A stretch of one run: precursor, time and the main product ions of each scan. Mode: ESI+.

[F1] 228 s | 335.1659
strong (>30%): 149.0585 333.1624
medium (5-30%): 105.0338 109.0985 120.9916 148.1100 150.0628 155.0440 180.0644 214.1182 229.8810 241.0492 255.1207 333.1982

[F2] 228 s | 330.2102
strong (>30%): 149.0574 295.1883
medium (5-30%): 105.0306 135.1202 149.0923 149.1304 150.0603 190.0516 209.1122 237.1633 277.1750 278.1852 287.0646 296.1914

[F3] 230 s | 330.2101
strong (>30%): 149.0582
medium (5-30%): 105.0316 119.0846 123.0825 149.0940 150.0593 179.1053 195.0394 200.0440 209.1152 255.1271 275.1761 277.1808 295.1882

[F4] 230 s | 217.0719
strong (>30%): 93.0949 105.0316 117.0743 121.1010 129.0490 135.1202 145.0603 146.0376 153.1252 155.0565 156.9637 197.0102 199.1256 201.1144

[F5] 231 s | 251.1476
strong (>30%): 105.0311 114.0438 118.0768 145.0621 173.0594 187.0678 191.0617 204.0343 209.0057 217.0422 218.0526 222.1075 234.0598 249.1425

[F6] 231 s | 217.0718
strong (>30%): 105.0320 106.0357 199.1269 200.0694 201.1075
medium (5-30%): 121.0201 121.0638 141.0866 171.0456 173.1294 177.0886 178.8660 179.0026 205.0950

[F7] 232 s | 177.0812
strong (>30%): 105.0316
medium (5-30%): 106.0337 123.0418 129.0186 133.1051 147.0308 170.0499 171.0541
weak (<5%): 105.0092 115.0098 119.0814 131.0943 161.0571 165.0446

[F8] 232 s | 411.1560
strong (>30%): 217.0814
medium (5-30%): 218.0852 223.0787 311.1200 411.1597
weak (<5%): 105.0328 178.9986 224.0791 232.0840 287.0477 312.1222

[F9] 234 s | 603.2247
strong (>30%): 365.1339
medium (5-30%): 261.1085 262.1085 366.1366 367.1347
weak (<5%): 94.0332 133.0820 178.9960 227.0530 364.7252 368.1600 407.1736 476.2239 482.1472

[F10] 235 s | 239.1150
strong (>30%): 105.0312 163.0738
medium (5-30%): 106.0350 164.0767
weak (<5%): 123.0415 153.0723 179.0652 197.1189 227.0381

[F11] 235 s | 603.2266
strong (>30%): 365.1361
medium (5-30%): 97.0609 121.0987 197.1217 200.7869 259.1503 261.1046 303.1958 337.1472 366.1344 387.1413 391.2453 561.5337 586.2371

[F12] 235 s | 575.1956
strong (>30%): 337.1033 365.1331
medium (5-30%): 181.0474 184.0749 261.1090 262.1114 264.0703 333.1541 338.1085 340.0791 360.1530 366.1426 556.3023 557.4095

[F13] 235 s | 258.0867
strong (>30%): 105.0303 163.0739 239.1299
medium (5-30%): 103.0704 105.0662 144.0920 171.0922 172.0010 201.1026 223.1366 225.1458 239.1557 240.0500 240.1287

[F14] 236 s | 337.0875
strong (>30%): 297.0611 335.1806
medium (5-30%): 105.0295 143.0961 159.1180 171.1104 200.0833 219.1365 222.1399 239.1115 261.0807 296.0539 301.1810 325.8393

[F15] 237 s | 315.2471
strong (>30%): 105.0316 149.0578
medium (5-30%): 106.0344 129.0647 132.0611 150.0603 177.0882 212.2003 218.1224 260.1660 261.0262 298.1421 313.0687 313.1630

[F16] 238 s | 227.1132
strong (>30%): 97.0610 105.0317 127.0735 143.9990 149.0563 209.1432
medium (5-30%): 123.0799 145.9259 149.1293 151.1059 155.0638 169.0802 191.0588 191.1028

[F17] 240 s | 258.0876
strong (>30%): 105.0320 163.0735 239.1259
medium (5-30%): 164.0767 240.1298
weak (<5%): 106.0366 160.9874 178.9989 197.0095 215.0205

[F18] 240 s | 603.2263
strong (>30%): 365.1331
medium (5-30%): 261.1064 262.1089 366.1357
weak (<5%): 105.0319 137.0608 218.1105 261.0517 289.8177 295.0758 367.0693 367.1440 417.1352 528.2571

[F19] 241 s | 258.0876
strong (>30%): 105.0321 163.0733 239.1252
medium (5-30%): 106.0350 160.9903 164.0761 240.1278
weak (<5%): 117.0894 133.0133 165.0829 179.0004 197.0111 217.0816 256.2586

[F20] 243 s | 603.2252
strong (>30%): 261.1081 365.1340
medium (5-30%): 262.1111 366.1349 367.1432
weak (<5%): 97.1002 206.0927 235.0799 241.0833 264.1611 366.0977 393.6562 459.2069 476.1378

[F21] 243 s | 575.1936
strong (>30%): 261.1076 337.1018
medium (5-30%): 262.1084 338.1050 340.0679 358.0791
weak (<5%): 144.1112 160.9904 235.0342 242.1835 359.0902 365.1277 371.1210 436.6922

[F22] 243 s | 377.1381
strong (>30%): 258.0987
medium (5-30%): 105.0312 197.0111 295.0839
weak (<5%): 160.9896 178.9976 197.0787 215.0206 255.0446 259.1011 260.0924 277.0717 313.0971 375.2100

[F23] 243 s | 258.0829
strong (>30%): 105.0318 163.0736 239.1255
medium (5-30%): 117.0872 160.9886 164.0760 178.9978 197.0810 215.0190 240.1296
weak (<5%): 106.0341 198.0861 236.0843 241.1283

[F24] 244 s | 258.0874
strong (>30%): 163.0738 239.1262
medium (5-30%): 105.0315 117.0896 164.0765 197.0818 240.1295
weak (<5%): 106.0359 160.9900 178.9986 197.0096 206.0862 215.0216 241.1290

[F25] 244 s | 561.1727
strong (>30%): 323.0786
medium (5-30%): 112.9889 160.9888 178.9998 197.0092 215.0210 237.0398 261.1073 295.0837 324.0810 341.0889 342.0899 515.1920 516.1982

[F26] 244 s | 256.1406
strong (>30%): 163.0737
medium (5-30%): 105.0317 117.0894 164.0762
weak (<5%): 106.0354 197.0101 206.0871 239.1248

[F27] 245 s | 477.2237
strong (>30%): 163.0734 239.1259
medium (5-30%): 105.0327 106.0333 117.0889 164.0752 227.1280 261.1054 362.1180 457.2370 458.2445
weak (<5%): 123.0393 240.1260 423.2201

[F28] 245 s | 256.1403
strong (>30%): 163.0737
medium (5-30%): 105.0320 117.0891 164.0759
weak (<5%): 118.0919 123.0393 166.0551 173.0440 197.0110 215.0192 236.0853 239.1257 240.1267

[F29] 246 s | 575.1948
strong (>30%): 261.1071 337.1024 338.1041
medium (5-30%): 262.1100 335.1740 339.1072 365.1313
weak (<5%): 125.0578 161.0550 233.0795 337.1934 358.0786 375.1070 433.7014

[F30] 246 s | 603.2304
strong (>30%): 365.1327
medium (5-30%): 261.1081 366.1395
weak (<5%): 146.0364 153.0871 237.0122 269.1006 367.1390 375.0916 411.1473 413.2382 417.1435 490.3061 543.0368

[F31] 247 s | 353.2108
strong (>30%): 156.1003 181.0822 351.2093
medium (5-30%): 129.0692 193.1199 202.0991 205.1318 214.1384 229.0647 235.0949 257.0837 279.1112 317.1625 335.2227

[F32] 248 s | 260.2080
strong (>30%): 199.1664
medium (5-30%): 105.0315 106.0839 139.0324 139.0699 165.0804 167.1425 185.1514 200.1713 210.0962 229.0797 236.0744 251.1161 252.1190

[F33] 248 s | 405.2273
strong (>30%): 245.1356 387.2351 388.2389
medium (5-30%): 125.0945 171.0959 189.1089 217.1404 227.1263 228.1275 369.2227 389.2442
weak (<5%): 97.0981 211.1324 218.1465

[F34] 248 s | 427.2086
strong (>30%): 391.2413 425.2493
medium (5-30%): 190.0953 245.1377 249.1006 251.1381 282.0785 311.1998 323.2353 377.2817 387.2443 388.2133 417.0985 425.2094

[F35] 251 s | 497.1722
strong (>30%): 261.1075
medium (5-30%): 109.0631 117.0705 173.1005 203.1151 253.1841 259.0916 261.9070 262.1127 315.1520 367.1672 437.1778 477.3344 479.3224

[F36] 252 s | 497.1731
strong (>30%): 261.1071
medium (5-30%): 117.0706 127.0691 147.0738 225.0981 243.1094 259.0937 262.1104 267.1519 296.1475 337.0973 337.1729 339.7442 495.2448

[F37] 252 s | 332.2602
strong (>30%): 149.0577
medium (5-30%): 103.0503 105.0308 106.0315 145.0962 150.0577 151.0593 163.1103 193.0785 237.1266 252.1507 292.1613 314.2648 315.2628

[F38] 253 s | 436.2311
strong (>30%): 201.1102 273.1660 377.1532 401.2158
medium (5-30%): 101.0567 131.0819 202.1133 235.1281 291.1781 317.1416 329.1530 378.1561 402.2128 419.2212

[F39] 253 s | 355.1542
strong (>30%): 235.1296 236.1358
medium (5-30%): 117.0689 119.0812 133.0981 157.0159 175.1098 182.0735 216.0396 276.1729 292.1307 294.9545 295.1470 331.0623

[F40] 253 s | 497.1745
strong (>30%): 259.0916 261.1088
medium (5-30%): 105.0295 117.0705 161.0978 183.1067 189.0935 241.1881 262.1074 295.1560 337.0973 378.1590 437.1780 479.3532

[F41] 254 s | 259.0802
strong (>30%): 83.9106 97.0649 105.0326 107.0420 111.1158 118.0940 125.0933 137.0958 139.0731 145.0247 163.0721 164.9640 187.1682 215.1988

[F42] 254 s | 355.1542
strong (>30%): 235.1294
medium (5-30%): 95.0830 125.0911 158.0614 173.1198 175.1162 241.1078 265.9767 295.1471 305.0925 316.1578 331.0530 353.1096 353.1971

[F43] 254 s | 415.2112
strong (>30%): 227.1261 261.1083 397.2193
medium (5-30%): 107.0852 125.0943 171.1002 177.0861 189.1109 235.1299 257.0901 271.0852 377.2316 395.2372 398.2252

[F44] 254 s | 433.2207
strong (>30%): 227.1256 245.1357 415.2305
medium (5-30%): 125.0956 126.0982 171.1001 172.1048 189.1093 246.1404 397.2188 416.2330
weak (<5%): 135.0757 228.1274 235.1261

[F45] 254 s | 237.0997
strong (>30%): 105.0318 163.0735
medium (5-30%): 115.0729 136.9934 139.0043 139.0371 147.1124 152.9420 155.0638 164.0767 176.0768 177.0848 182.9867 189.1345

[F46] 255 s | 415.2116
strong (>30%): 97.1019 107.0825 125.0915 171.0990 189.1093 191.1165 227.1288 261.1069 262.1099 397.2202 398.2286
medium (5-30%): 228.1283 251.1099 259.0862

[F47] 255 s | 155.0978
strong (>30%): 109.0995 137.0946
medium (5-30%): 95.0489 95.0851 99.0440 107.0844 110.1024 119.0827
weak (<5%): 91.0801 103.0543 120.0879 131.9674 138.1022 151.0069

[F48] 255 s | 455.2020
strong (>30%): 91.0516 119.0834 127.1139 149.0575 176.0769 197.0073 213.0663 234.0961 261.1041 279.0548 308.1422 401.1625 423.2320 453.1808

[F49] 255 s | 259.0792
strong (>30%): 164.0766 217.0753 235.0218
medium (5-30%): 105.0315 109.0973 157.0482 163.0823 171.0974 183.1777 201.1139 215.0792 243.1868 245.0911 257.2498

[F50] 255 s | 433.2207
strong (>30%): 227.1242 245.1358 397.2202
medium (5-30%): 91.0554 109.0976 125.0963 171.0978 189.1142 246.1380 314.1108 376.1859 415.2299 416.2405 417.2490

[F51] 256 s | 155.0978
strong (>30%): 109.0997
medium (5-30%): 95.0484 95.0838 107.0856 110.1027 137.0936 138.0979
weak (<5%): 91.0505 93.0698 105.0682 108.0832 119.0847 151.1157 153.0895

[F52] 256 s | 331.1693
strong (>30%): 105.0319 149.0586 177.0862
medium (5-30%): 139.1098 150.0632 151.0595 167.0649 171.1156 177.0517 226.1194 226.2144 261.9970 265.1279 296.2055

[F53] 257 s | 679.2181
strong (>30%): 337.1032 365.1326
medium (5-30%): 139.0746 223.0683 276.0902 320.1864 323.6823 338.1061 366.1383 367.1360 404.2305 471.1917 519.0579 560.3188

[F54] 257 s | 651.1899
strong (>30%): 337.1019
medium (5-30%): 126.0022 245.0537 245.1377 257.0817 261.1064 316.0906 329.1169 335.2200 338.1053 377.2065 419.2982 471.1873 649.3527

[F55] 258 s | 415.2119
strong (>30%): 125.0939 171.0995 189.1088 227.1262 397.2199
medium (5-30%): 107.0845 135.0826 175.1076 199.1324 228.1276 229.1364 245.1365 261.1069 401.2111

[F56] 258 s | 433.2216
strong (>30%): 227.1256 245.1356 397.2193 415.2299
medium (5-30%): 125.0938 171.1007 189.1100 228.1282 246.1343 398.2206 416.2363 417.2375
weak (<5%): 107.0847 399.2308

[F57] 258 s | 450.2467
strong (>30%): 227.1259 245.1373 415.2296
medium (5-30%): 107.0830 123.0779 171.1207 189.1098 199.1315 228.1274 246.1457 397.2172 398.2183 416.2307 417.2338

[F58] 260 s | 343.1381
strong (>30%): 105.0324 163.0733
medium (5-30%): 117.0032 164.0769 268.1632 324.1759 326.2303
weak (<5%): 80.9450 135.0733 146.9965 203.1319 237.1024 259.1630 309.1514

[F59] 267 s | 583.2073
strong (>30%): 117.0657 128.0599 130.0741 141.0653 143.0820 155.0878 159.1156 199.1320 209.0804 229.1401 231.0478 282.1957 337.1026 581.3539

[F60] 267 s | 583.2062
strong (>30%): 110.0642 116.0547 125.0934 128.0617 132.0909 145.0723 163.1154 181.1038 204.0769 238.1043 369.1969 441.2158 581.2007 581.3548

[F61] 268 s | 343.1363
strong (>30%): 105.0312 163.0728
medium (5-30%): 119.0835 135.0781 139.1099 151.1060 164.0763 197.0130 204.0854 243.0940 249.1919 257.0329 271.9831 285.2868

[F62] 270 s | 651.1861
strong (>30%): 337.1037 338.1028
medium (5-30%): 179.0015 207.1014 248.8153 269.1541 321.0837 407.0858 455.9277 544.0519 578.2545 584.2413 649.3455 649.4167

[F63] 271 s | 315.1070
strong (>30%): 149.0574
medium (5-30%): 105.0308 111.0418 150.0580 153.1265 157.0109 163.0692 171.1380 177.0943 221.1514 227.1251 273.1613 313.1605 313.2060

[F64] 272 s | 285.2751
strong (>30%): 240.2295
medium (5-30%): 111.0845 123.0826 131.0351 143.1035 171.1080 173.1556 241.2326 244.1771 247.1249 252.2393 255.1050 267.1943 269.1380

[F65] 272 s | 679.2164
strong (>30%): 337.1037 365.1318
medium (5-30%): 243.1026 290.1634 321.1695 338.1046 364.8929 366.1389 367.1396 472.8811 501.1739 505.5408 507.7202 530.9894

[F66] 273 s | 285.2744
strong (>30%): 240.2310
medium (5-30%): 241.2346
weak (<5%): 103.0524 106.0836 113.0556 125.0979 147.0137 161.1283 172.1003 198.0862 224.2371 234.0812 244.9980 263.1571

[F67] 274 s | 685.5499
strong (>30%): 240.2299 343.2936
medium (5-30%): 241.2338 273.0925 337.1031 344.2949 381.2289
weak (<5%): 156.0037 183.1723 224.1418 365.2698 366.2825 444.2389 666.1169

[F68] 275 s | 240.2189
strong (>30%): 105.0314 163.0728
medium (5-30%): 109.0992 123.1138 164.0765 183.1709 184.1748
weak (<5%): 95.0860 141.0488 141.1078 169.0570 218.1313 228.2532 234.0476

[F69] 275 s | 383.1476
strong (>30%): 101.0999 197.0075 302.1757 323.1432 324.1476 329.2434 381.2265
medium (5-30%): 133.1028 159.1131 185.1204 187.1412 228.0970 275.0838 365.0485

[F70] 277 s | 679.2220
strong (>30%): 337.1017 365.1334
medium (5-30%): 105.0323 153.8359 269.1542 283.1450 286.0697 336.7240 338.1015 366.1390 402.8887 426.2480 459.2919 497.2068

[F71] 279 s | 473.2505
strong (>30%): 111.0424 201.1097 273.1640 401.2130 402.2176
medium (5-30%): 101.0582 129.0548 165.0905 183.0973 202.1168 227.1248 255.1570 261.1060 265.1182

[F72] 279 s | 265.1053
strong (>30%): 129.0206 137.0935 141.0205 166.9996 185.0093 202.0681 203.0212 221.0313 229.0905 231.0878 257.0632 258.0730
medium (5-30%): 135.0572 147.0483

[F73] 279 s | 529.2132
strong (>30%): 109.0653 143.0843 263.0892 265.1312 293.1715 367.1367 377.2588 399.1184 433.1344 444.3071 494.2674 500.6840 513.2855 514.2453

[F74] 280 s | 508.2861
strong (>30%): 273.1674 401.2143 473.2714
medium (5-30%): 101.0575 111.0423 201.1095 265.1156 274.1716 402.2183 474.2756 475.2788 491.2830
weak (<5%): 130.0559 202.1146

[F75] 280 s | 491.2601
strong (>30%): 201.1103 273.1670 401.2145 473.2726
medium (5-30%): 101.0578 111.0432 129.0508 274.1703 402.2191 474.2711
weak (<5%): 275.1769 292.1782 403.2235 475.2835

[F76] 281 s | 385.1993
strong (>30%): 105.0662 113.9631 129.9720 154.9970 171.0350 185.0932 191.1770 197.1121 229.0949 233.1237 323.1375 355.2574 363.1439 383.1682

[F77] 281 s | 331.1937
strong (>30%): 105.0318 149.0582
medium (5-30%): 150.0585 159.1155 171.0995 189.1078 279.1986 295.2244 313.1968
weak (<5%): 109.0977 126.0268 139.0770 215.0705 218.0577

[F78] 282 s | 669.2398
strong (>30%): 128.0574 153.0871 169.0998 194.1048 227.1404 315.1725 355.1676 392.1978 399.2376 503.3480 601.0359 609.2463 610.2513 666.3232

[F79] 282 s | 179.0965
strong (>30%): 105.0325 161.0936
medium (5-30%): 97.9877 106.0347 107.0667 115.0536 117.0721 122.0985 124.0456 133.0179 141.0511 163.1281 172.9228 173.0435

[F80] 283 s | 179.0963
strong (>30%): 97.9917 105.0320 105.0641 123.0412 161.0924
medium (5-30%): 107.0399 107.0708 109.1026 113.9630 124.0460 139.0146 141.0912 154.0578 165.0406

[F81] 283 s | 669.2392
strong (>30%): 117.0678 141.0689 153.0748 169.0982 224.1029 253.0765 287.1635 369.1651 467.2382 486.2774 496.3159 577.1648 609.2572 667.3433

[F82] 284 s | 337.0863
strong (>30%): 177.0884
medium (5-30%): 105.0308 201.1136 203.0725 211.1292 221.1512 241.1046 279.0415 288.1008 295.0432 309.7076 317.2192 335.1822 335.2147

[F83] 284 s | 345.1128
strong (>30%): 105.0311 163.0741
medium (5-30%): 91.0497 106.0320 164.0756 185.1500 223.0880 239.1206 240.2319 273.1842 300.1983 307.0959 321.0978 328.1491

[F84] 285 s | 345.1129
strong (>30%): 105.0322 163.0735
medium (5-30%): 106.0359 141.0251 164.0749 177.0896 199.0602 217.0858 240.2322 263.1988
weak (<5%): 93.0718 282.1622 291.1868 309.1468

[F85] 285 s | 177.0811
strong (>30%): 105.0320 123.0406
medium (5-30%): 104.0558 106.0352 107.0338 124.0482 147.0352 148.0060 159.0328

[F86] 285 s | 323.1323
strong (>30%): 177.0896
medium (5-30%): 105.0316 123.0417 178.0921 201.1087
weak (<5%): 101.0579 129.0527 195.1006 289.1760

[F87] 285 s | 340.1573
strong (>30%): 105.0323 177.0896
medium (5-30%): 163.0728 178.0925 201.1091 338.1077
weak (<5%): 101.0579 106.0338 124.0470 195.0985 202.1149 289.1717 337.0925 338.3360

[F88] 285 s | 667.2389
strong (>30%): 345.1291
medium (5-30%): 143.0799 227.1399 346.1332 347.1358 347.1795 365.1358 407.2028 527.2488
weak (<5%): 135.0780 169.0993 348.1852 467.2267 528.2557

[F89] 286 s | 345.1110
strong (>30%): 105.0317 163.0732
medium (5-30%): 106.0358 133.0982 164.0751 195.0394 240.2300 254.2478 255.2478 261.0989 291.1936 319.1558 322.1855 343.2873

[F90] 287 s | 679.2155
strong (>30%): 337.1043 365.1341 366.1376
medium (5-30%): 239.1668 288.1617 338.1054 367.1344 389.1639 411.1674 412.2607 440.2388 450.0670 473.1920 625.7531

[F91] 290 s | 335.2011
strong (>30%): 121.0244 149.0565 150.0611 223.0912 333.1638 333.2012
medium (5-30%): 135.0111 155.1084 226.0986 253.0215 269.0726 275.1662 283.0914 327.1435

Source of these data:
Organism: Homo sapiens
Mass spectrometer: maXis
Material: skin swab
Dataset: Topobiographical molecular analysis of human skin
